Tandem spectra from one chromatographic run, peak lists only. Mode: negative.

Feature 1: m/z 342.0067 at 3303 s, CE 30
(102.9473, 55) (146.9372, 100) (166.9090, 22) (183.9115, 50) (190.9276, 24) (223.0579, 28) (251.0529, 47) (267.0479, 44) (295.0427, 57) (313.0542, 79)

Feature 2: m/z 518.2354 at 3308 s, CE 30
(162.9500, 22) (215.2498, 21) (231.1872, 20) (385.2574, 79) (415.2333, 100) (416.2379, 34) (429.2513, 82) (473.2351, 69) (474.2382, 38) (518.2341, 60)

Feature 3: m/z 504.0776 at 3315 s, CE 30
(102.9474, 26) (146.9373, 73) (190.9275, 34) (261.8909, 30) (345.9822, 40) (370.1499, 19) (388.0307, 53) (412.0626, 18) (430.0763, 100) (448.0859, 61)

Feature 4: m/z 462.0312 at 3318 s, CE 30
(163.1001, 13) (243.8801, 25) (261.8899, 39) (303.9384, 32) (345.9856, 62) (370.0183, 24) (388.0301, 100) (406.0413, 61)

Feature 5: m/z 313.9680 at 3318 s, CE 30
(61.9870, 69) (69.2879, 54) (69.6791, 49) (91.5725, 61) (91.5771, 100) (103.1845, 53) (129.3616, 57) (129.7482, 51) (143.4273, 55) (218.0389, 57)

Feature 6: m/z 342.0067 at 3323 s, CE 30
(102.9473, 52) (103.9188, 26) (146.9370, 100) (183.9128, 71) (223.0573, 34) (251.0533, 62) (267.0483, 51) (295.0423, 83) (313.0526, 78) (314.0545, 25)

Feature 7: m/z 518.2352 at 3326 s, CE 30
(188.8666, 17) (221.9798, 16) (243.0400, 16) (283.7135, 19) (385.2568, 58) (415.2326, 100) (416.2354, 32) (429.2482, 45) (473.2372, 36) (518.2393, 19)

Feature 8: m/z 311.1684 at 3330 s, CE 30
(62.9100, 5) (115.9190, 7) (183.0108, 13) (311.1676, 100)

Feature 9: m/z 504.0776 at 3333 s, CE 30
(146.9372, 45) (190.9275, 24) (261.8907, 39) (303.9363, 29) (345.9836, 35) (369.0117, 21) (388.0291, 40) (430.0775, 100) (431.0789, 20) (448.0872, 38)

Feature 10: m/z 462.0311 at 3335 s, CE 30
(237.1096, 13) (241.8625, 13) (243.8793, 18) (261.8902, 40) (303.9369, 28) (310.9713, 14) (345.9829, 37) (388.0300, 100) (406.0395, 44) (448.0868, 19)

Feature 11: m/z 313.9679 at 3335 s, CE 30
(181.0836, 67) (244.9341, 100) (267.0489, 100) (295.0463, 72) (302.9149, 71)

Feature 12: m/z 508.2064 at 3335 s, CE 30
(61.9455, 23) (88.0207, 24) (184.0335, 29) (271.0626, 26) (359.7970, 28) (419.2177, 100) (450.1968, 62) (463.2069, 40)

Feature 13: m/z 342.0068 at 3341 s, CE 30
(102.9471, 65) (136.9080, 32) (146.9370, 100) (181.8965, 27) (183.9118, 76) (223.0583, 42) (251.0543, 58) (267.0476, 54) (295.0433, 63) (313.0540, 84)

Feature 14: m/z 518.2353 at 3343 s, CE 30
(144.9547, 13) (385.2583, 52) (415.2325, 100) (416.2365, 47) (429.2472, 59) (430.2502, 18) (473.2336, 39) (518.2312, 25)

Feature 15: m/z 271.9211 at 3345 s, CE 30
(53.7051, 39) (70.7947, 33) (74.2894, 38) (91.5756, 83) (94.0911, 34) (100.9521, 37) (126.9035, 100) (145.3446, 40) (188.3533, 37) (211.6015, 39)

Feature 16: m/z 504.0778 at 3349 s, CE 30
(102.9477, 23) (146.9367, 39) (190.9268, 24) (261.8898, 29) (303.9372, 21) (345.9827, 40) (353.0169, 21) (388.0303, 24) (430.0772, 100) (448.0873, 49)

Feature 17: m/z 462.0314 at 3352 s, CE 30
(260.2529, 14) (261.8902, 40) (303.9376, 40) (313.1039, 16) (345.9835, 51) (369.0141, 18) (388.0310, 100) (389.0350, 28) (406.0389, 49)

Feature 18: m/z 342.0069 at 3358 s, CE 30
(102.9471, 47) (103.9186, 22) (146.9372, 100) (183.9120, 72) (223.0575, 31) (251.0525, 49) (267.0487, 52) (295.0423, 68) (313.0539, 86) (314.0551, 28)

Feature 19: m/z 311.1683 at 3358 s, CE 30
(58.9987, 4) (90.9413, 5) (100.9291, 6) (183.0117, 7) (226.1459, 6) (252.9338, 5) (311.1687, 100)

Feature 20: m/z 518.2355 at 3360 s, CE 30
(103.9186, 18) (162.9504, 20) (385.2601, 55) (386.2602, 13) (404.8231, 13) (415.2331, 100) (416.2365, 26) (429.2466, 41) (473.2382, 47) (518.2347, 40)

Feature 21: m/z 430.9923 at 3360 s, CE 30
(82.0529, 49) (85.1236, 41) (91.5729, 100) (91.5783, 91) (99.9245, 59) (230.9858, 79)

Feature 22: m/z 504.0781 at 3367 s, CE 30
(102.9472, 30) (146.9369, 64) (261.8902, 37) (303.9375, 27) (345.9829, 50) (388.0312, 34) (411.0536, 22) (430.0778, 100) (431.0744, 21) (448.0880, 53)

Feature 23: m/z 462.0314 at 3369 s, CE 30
(99.9240, 16) (261.8898, 31) (303.9363, 33) (345.9828, 44) (369.0089, 18) (370.0185, 17) (388.0306, 100) (389.0322, 16) (406.0393, 36) (448.0837, 17)

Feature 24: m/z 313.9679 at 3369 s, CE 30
(57.0058, 45) (92.0828, 54) (140.0452, 58) (164.0107, 60) (244.9331, 100)

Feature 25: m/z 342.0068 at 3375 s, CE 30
(102.9472, 59) (103.9184, 32) (146.9372, 100) (181.8965, 28) (183.9121, 76) (223.0574, 35) (251.0534, 53) (267.0488, 40) (295.0423, 77) (313.0534, 86)

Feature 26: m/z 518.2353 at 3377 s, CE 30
(157.9508, 25) (248.8333, 25) (385.2592, 39) (415.2323, 100) (429.2472, 80) (473.2364, 43) (518.2380, 36)

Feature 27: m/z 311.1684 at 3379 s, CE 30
(103.9187, 7) (110.0533, 5) (115.9197, 8) (141.1349, 7) (158.9738, 7) (311.1680, 100)

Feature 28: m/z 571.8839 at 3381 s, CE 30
(67.0660, 65) (69.9788, 69) (144.1093, 72) (146.9369, 100) (190.9270, 80) (210.8194, 71) (225.2776, 85) (270.8410, 80) (471.5445, 90) (543.0729, 76)

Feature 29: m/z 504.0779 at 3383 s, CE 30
(102.9472, 22) (146.9374, 58) (190.9274, 19) (303.9368, 20) (312.9888, 16) (345.9845, 39) (388.0316, 53) (430.0764, 100) (431.0780, 23) (448.0866, 46)

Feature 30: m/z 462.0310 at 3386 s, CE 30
(261.8907, 38) (303.9377, 22) (326.9662, 19) (345.9837, 38) (369.0102, 15) (371.0234, 11) (388.0312, 100) (389.0307, 11) (406.0403, 42) (460.0821, 12)

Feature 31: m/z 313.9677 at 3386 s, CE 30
(61.9865, 49) (148.0799, 53) (223.0581, 50) (244.9329, 83) (267.0489, 100)

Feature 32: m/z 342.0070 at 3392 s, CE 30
(102.9471, 61) (103.9185, 32) (138.9052, 33) (146.9370, 97) (183.9118, 100) (223.0581, 34) (251.0523, 67) (267.0482, 53) (295.0429, 96) (313.0542, 86)

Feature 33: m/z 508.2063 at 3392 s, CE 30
(92.0245, 19) (128.0823, 24) (146.9375, 27) (419.2199, 100) (420.2236, 38) (450.1975, 31) (463.2091, 42) (465.9736, 26)

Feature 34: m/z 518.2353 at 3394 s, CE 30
(162.9507, 20) (385.2585, 54) (386.2587, 20) (412.4497, 18) (415.2311, 100) (416.2368, 39) (429.2507, 87) (456.7075, 27) (473.2364, 51) (518.2376, 38)

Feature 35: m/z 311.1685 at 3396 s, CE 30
(99.8772, 5) (103.9184, 6) (115.9192, 14) (118.9422, 6) (139.1697, 6) (183.0108, 11) (277.8045, 5) (311.1685, 100)

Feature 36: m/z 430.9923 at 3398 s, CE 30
(112.0868, 53) (122.0715, 60) (230.9860, 100) (300.8675, 85) (348.1541, 76)

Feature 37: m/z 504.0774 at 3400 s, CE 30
(102.9473, 23) (146.9372, 67) (190.9276, 30) (261.8902, 34) (303.9367, 28) (345.9833, 40) (388.0309, 32) (430.0781, 100) (431.0801, 40) (448.0918, 75)

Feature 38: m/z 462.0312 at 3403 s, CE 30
(159.8753, 14) (209.1775, 16) (261.8906, 44) (303.9359, 48) (345.9833, 38) (369.0139, 20) (388.0310, 100) (406.0392, 53) (455.2820, 15)

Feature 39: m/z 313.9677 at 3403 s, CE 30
(128.1065, 96) (244.9321, 100) (245.9001, 82) (267.0519, 92) (286.9822, 83)

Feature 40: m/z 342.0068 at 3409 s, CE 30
(102.9471, 49) (146.9373, 100) (181.8967, 32) (183.9119, 77) (223.0582, 36) (251.0538, 47) (267.0483, 40) (295.0431, 62) (313.0536, 85) (314.0556, 38)

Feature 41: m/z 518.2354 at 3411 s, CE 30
(180.9608, 16) (261.8883, 16) (385.2590, 79) (386.2641, 21) (415.2336, 100) (416.2383, 23) (429.2495, 79) (430.2460, 16) (473.2355, 63) (518.2369, 34)

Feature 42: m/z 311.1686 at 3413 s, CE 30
(53.9220, 5) (93.9702, 5) (115.9192, 14) (117.0899, 5) (158.9733, 6) (179.1592, 6) (183.0110, 8) (311.1682, 100)

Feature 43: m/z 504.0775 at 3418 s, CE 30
(102.9473, 38) (146.9370, 76) (190.9269, 30) (257.1331, 15) (261.8922, 31) (303.9386, 18) (345.9815, 46) (388.0294, 51) (430.0775, 100) (448.0871, 65)

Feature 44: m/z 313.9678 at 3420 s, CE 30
(61.9870, 49) (67.7490, 25) (91.5763, 100) (92.3105, 27) (105.2257, 30) (119.1634, 29) (122.0740, 26) (122.0904, 34) (240.3884, 31)

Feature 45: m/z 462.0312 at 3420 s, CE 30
(194.9096, 13) (226.1149, 16) (261.8900, 50) (303.9363, 25) (345.9832, 43) (370.0190, 19) (388.0313, 100) (406.0392, 50) (433.7183, 14) (434.0338, 14)

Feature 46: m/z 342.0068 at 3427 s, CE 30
(102.9470, 55) (146.9371, 100) (183.9119, 62) (190.9273, 27) (223.0579, 31) (239.0537, 27) (251.0532, 42) (267.0487, 40) (295.0425, 75) (313.0537, 93)

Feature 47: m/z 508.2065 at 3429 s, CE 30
(102.9469, 16) (165.8472, 11) (259.0035, 12) (324.9489, 23) (419.2193, 100) (420.2212, 21) (450.2000, 22) (463.2104, 22) (485.0027, 16)

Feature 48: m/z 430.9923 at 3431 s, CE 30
(52.4761, 22) (53.0206, 20) (70.6435, 22) (91.5744, 100) (98.5209, 36) (160.2894, 31) (230.9844, 49) (265.5901, 26) (290.9104, 27)

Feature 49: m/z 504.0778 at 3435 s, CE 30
(146.9371, 61) (190.9270, 28) (261.8916, 33) (303.9390, 26) (326.9633, 24) (345.9827, 43) (353.0158, 23) (388.0317, 43) (430.0769, 100) (448.0874, 43)

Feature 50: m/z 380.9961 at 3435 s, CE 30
(103.9186, 44) (129.9927, 37) (130.9916, 39) (202.9973, 40) (230.9856, 100)

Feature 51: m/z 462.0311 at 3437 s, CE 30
(68.0962, 12) (146.9364, 14) (166.9257, 12) (231.0601, 15) (261.8902, 29) (303.9354, 33) (345.9839, 42) (388.0303, 100) (389.0277, 19) (406.0434, 28)

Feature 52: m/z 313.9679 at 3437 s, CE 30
(61.9869, 100) (69.9642, 47) (77.9945, 52) (81.8703, 59) (86.0373, 58) (152.0202, 57) (244.9335, 76) (255.1831, 57)

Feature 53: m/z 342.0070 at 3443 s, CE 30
(102.9471, 57) (146.9370, 91) (181.8968, 30) (183.9123, 75) (190.9269, 34) (223.0572, 50) (251.0533, 57) (267.0474, 52) (295.0426, 64) (313.0533, 100)

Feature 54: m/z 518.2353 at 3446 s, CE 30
(75.9895, 17) (230.9674, 20) (248.2980, 17) (255.7730, 17) (385.2588, 60) (415.2325, 100) (416.2378, 36) (429.2469, 73) (473.2350, 61) (518.2325, 52)

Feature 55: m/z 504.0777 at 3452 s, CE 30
(102.9473, 24) (146.9369, 64) (190.9280, 30) (261.8909, 38) (303.9370, 28) (345.9848, 41) (388.0302, 38) (430.0781, 100) (448.0854, 47) (476.0829, 27)

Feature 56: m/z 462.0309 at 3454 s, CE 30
(194.9148, 11) (241.8660, 15) (243.8797, 12) (261.8899, 47) (287.7158, 12) (303.9376, 30) (345.9830, 38) (388.0309, 100) (389.0365, 18) (406.0407, 30)

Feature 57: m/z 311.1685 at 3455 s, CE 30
(50.9959, 5) (70.9871, 6) (109.0700, 7) (115.9195, 8) (125.0764, 6) (158.9738, 10) (195.8387, 6) (204.9887, 8) (278.9937, 6) (311.1679, 100)

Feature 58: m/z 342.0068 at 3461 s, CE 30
(102.9472, 33) (136.9079, 24) (146.9371, 100) (183.9123, 71) (223.0584, 33) (251.0520, 42) (267.0471, 42) (295.0423, 64) (313.0545, 68) (314.0558, 37)

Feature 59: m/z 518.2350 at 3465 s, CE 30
(190.8706, 24) (226.8114, 21) (233.8472, 23) (278.0203, 22) (385.2577, 74) (415.2346, 100) (416.2393, 29) (429.2475, 74) (473.2356, 88) (518.2325, 45)

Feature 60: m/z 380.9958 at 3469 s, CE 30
(69.9726, 33) (74.1029, 40) (103.9185, 58) (130.9911, 42) (146.9375, 52) (193.1452, 38) (225.2004, 41) (230.9853, 100)

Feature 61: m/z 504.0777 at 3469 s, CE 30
(103.9188, 21) (146.9371, 67) (190.9269, 31) (261.8904, 21) (303.9367, 24) (345.9827, 55) (353.0164, 32) (388.0288, 49) (430.0792, 100) (448.0863, 55)

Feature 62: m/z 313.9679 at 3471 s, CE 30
(61.9869, 100) (78.0666, 41) (99.0396, 39) (140.8830, 44) (240.0573, 47) (244.9333, 55) (267.0481, 100)

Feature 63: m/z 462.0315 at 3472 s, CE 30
(103.9197, 12) (241.8639, 19) (261.8904, 40) (280.2479, 11) (303.9357, 29) (345.9835, 35) (370.0168, 12) (388.0305, 100) (389.0322, 15) (406.0410, 36)

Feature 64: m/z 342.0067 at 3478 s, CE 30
(102.9470, 56) (136.9080, 35) (146.9373, 100) (181.8965, 35) (183.9119, 85) (223.0574, 34) (251.0528, 44) (267.0491, 54) (295.0424, 87) (313.0536, 90)

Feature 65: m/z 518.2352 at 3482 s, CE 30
(206.8591, 12) (241.8806, 12) (385.2577, 60) (415.2337, 100) (416.2378, 22) (429.2459, 47) (460.2287, 15) (473.2391, 61) (483.2210, 13) (518.2345, 36)

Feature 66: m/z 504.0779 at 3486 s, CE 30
(102.9473, 20) (146.9367, 39) (190.9277, 20) (303.9366, 17) (312.9838, 16) (345.9836, 62) (388.0295, 34) (430.0768, 100) (431.0805, 29) (448.0881, 57)

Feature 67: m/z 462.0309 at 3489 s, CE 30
(156.1999, 11) (241.8631, 12) (261.8887, 46) (303.9367, 29) (310.9745, 11) (326.9659, 15) (345.9823, 55) (388.0298, 100) (389.0356, 13) (406.0413, 55)

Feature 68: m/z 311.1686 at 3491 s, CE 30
(68.9638, 5) (70.1014, 5) (115.9188, 10) (136.9084, 6) (191.8763, 5) (200.1406, 6) (311.1680, 100)

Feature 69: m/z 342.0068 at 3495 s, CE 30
(102.9472, 43) (146.9370, 94) (181.8964, 38) (183.9121, 62) (223.0580, 39) (251.0522, 46) (267.0481, 40) (295.0428, 67) (313.0539, 100) (314.0553, 33)

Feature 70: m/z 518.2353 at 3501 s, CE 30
(103.9185, 26) (160.9670, 20) (248.1833, 22) (385.2576, 62) (415.2325, 100) (416.2369, 32) (429.2469, 75) (464.8907, 24) (473.2353, 51) (518.2352, 39)

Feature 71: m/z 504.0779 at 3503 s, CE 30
(102.9470, 15) (146.9371, 72) (190.9274, 23) (261.8903, 38) (345.9817, 44) (388.0279, 32) (430.0774, 100) (431.0800, 15) (448.0882, 50) (476.0777, 16)

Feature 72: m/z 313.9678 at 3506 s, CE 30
(61.9868, 69) (100.8722, 41) (123.0296, 41) (196.0678, 39) (211.9312, 49) (267.0489, 100)

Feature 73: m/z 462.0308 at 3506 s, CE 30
(243.8793, 12) (261.8904, 45) (303.9376, 40) (326.9656, 20) (345.9849, 44) (369.0113, 21) (388.0298, 100) (389.0299, 20) (406.0394, 39) (434.0331, 16)

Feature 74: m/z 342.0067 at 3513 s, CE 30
(102.9471, 63) (146.9370, 100) (181.8963, 36) (183.9119, 78) (190.9279, 33) (223.0589, 39) (251.0532, 55) (267.0484, 46) (295.0424, 75) (313.0549, 82)

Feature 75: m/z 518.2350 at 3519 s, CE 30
(60.0160, 18) (336.0980, 20) (341.1599, 24) (371.9464, 20) (385.2582, 64) (415.2319, 100) (416.2363, 37) (429.2467, 74) (473.2352, 83) (518.2400, 28)

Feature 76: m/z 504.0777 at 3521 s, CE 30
(102.9473, 20) (146.9373, 38) (190.9273, 33) (261.8904, 32) (312.9857, 17) (345.9837, 42) (388.0299, 43) (430.0768, 100) (431.0728, 19) (448.0859, 52)

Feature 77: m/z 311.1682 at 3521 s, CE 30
(65.7445, 7) (81.8596, 9) (91.5764, 12) (99.7464, 6) (101.9572, 6) (115.9194, 18) (133.7050, 6) (182.4783, 6) (190.5440, 6) (311.1684, 100)

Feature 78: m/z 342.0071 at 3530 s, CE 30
(102.9472, 44) (136.9082, 32) (146.9370, 100) (181.8966, 28) (183.9123, 74) (223.0580, 48) (251.0524, 42) (267.0478, 57) (295.0433, 61) (313.0531, 87)

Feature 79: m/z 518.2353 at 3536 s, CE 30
(231.7902, 21) (247.2489, 20) (276.7664, 21) (385.2565, 69) (415.2313, 100) (416.2356, 44) (429.2469, 56) (460.2314, 24) (473.2377, 51) (518.2366, 50)

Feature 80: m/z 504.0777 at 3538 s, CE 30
(146.9373, 59) (190.9274, 23) (261.8896, 30) (303.9374, 20) (345.9830, 40) (353.0150, 19) (388.0299, 44) (430.0774, 100) (431.0789, 24) (448.0872, 49)

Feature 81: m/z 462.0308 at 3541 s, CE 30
(241.8629, 16) (243.8797, 12) (261.8897, 29) (303.9368, 24) (345.9830, 35) (370.0147, 13) (388.0301, 100) (389.0304, 12) (406.0419, 36) (448.0855, 17)

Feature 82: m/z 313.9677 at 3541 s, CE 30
(61.9866, 100) (70.0293, 50) (244.9353, 87) (267.0496, 80)

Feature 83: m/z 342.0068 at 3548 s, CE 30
(102.9472, 47) (103.9185, 31) (146.9375, 100) (181.8963, 35) (183.9122, 83) (223.0583, 32) (251.0537, 56) (267.0484, 61) (295.0422, 93) (313.0527, 68)

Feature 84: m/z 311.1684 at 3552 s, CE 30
(115.9195, 13) (183.0119, 14) (192.9115, 6) (311.1684, 100)

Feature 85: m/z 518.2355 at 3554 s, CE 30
(69.0515, 14) (247.3106, 16) (385.2574, 68) (415.2325, 100) (415.4317, 20) (416.2401, 27) (429.2458, 50) (460.2279, 27) (473.2392, 84) (518.2311, 55)

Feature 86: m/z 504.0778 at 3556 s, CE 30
(146.9373, 58) (190.9275, 32) (261.8904, 48) (303.9369, 26) (345.9828, 70) (353.0167, 34) (388.0314, 44) (411.0588, 28) (430.0762, 100) (448.0863, 59)

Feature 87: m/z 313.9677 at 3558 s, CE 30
(58.9205, 40) (61.9870, 84) (174.0116, 45) (244.9335, 82) (249.7544, 47) (267.0474, 100)

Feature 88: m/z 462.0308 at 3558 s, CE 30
(243.8770, 16) (261.8900, 44) (303.9368, 29) (312.9857, 21) (345.9836, 57) (369.0150, 18) (388.0305, 100) (389.0323, 24) (406.0406, 40) (430.0720, 19)

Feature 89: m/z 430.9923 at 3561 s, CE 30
(53.5310, 37) (67.3959, 35) (70.1918, 38) (88.6001, 43) (91.5723, 89) (91.5781, 100) (315.8927, 44) (346.4714, 44)

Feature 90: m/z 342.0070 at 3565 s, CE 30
(102.9475, 52) (146.9371, 100) (183.9120, 66) (190.9277, 27) (223.0579, 35) (225.9591, 23) (251.0534, 43) (267.0484, 40) (295.0420, 62) (313.0518, 68)

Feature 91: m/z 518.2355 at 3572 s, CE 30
(50.9412, 77) (184.1373, 100) (222.9111, 89) (246.0865, 100)

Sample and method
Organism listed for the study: Reticulitermes speratus
MS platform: Q Exactive
This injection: tissue: Secondary queen midgut content; isolate: SQMC_MT548; sex: female; organism: Reticulitermes speratus
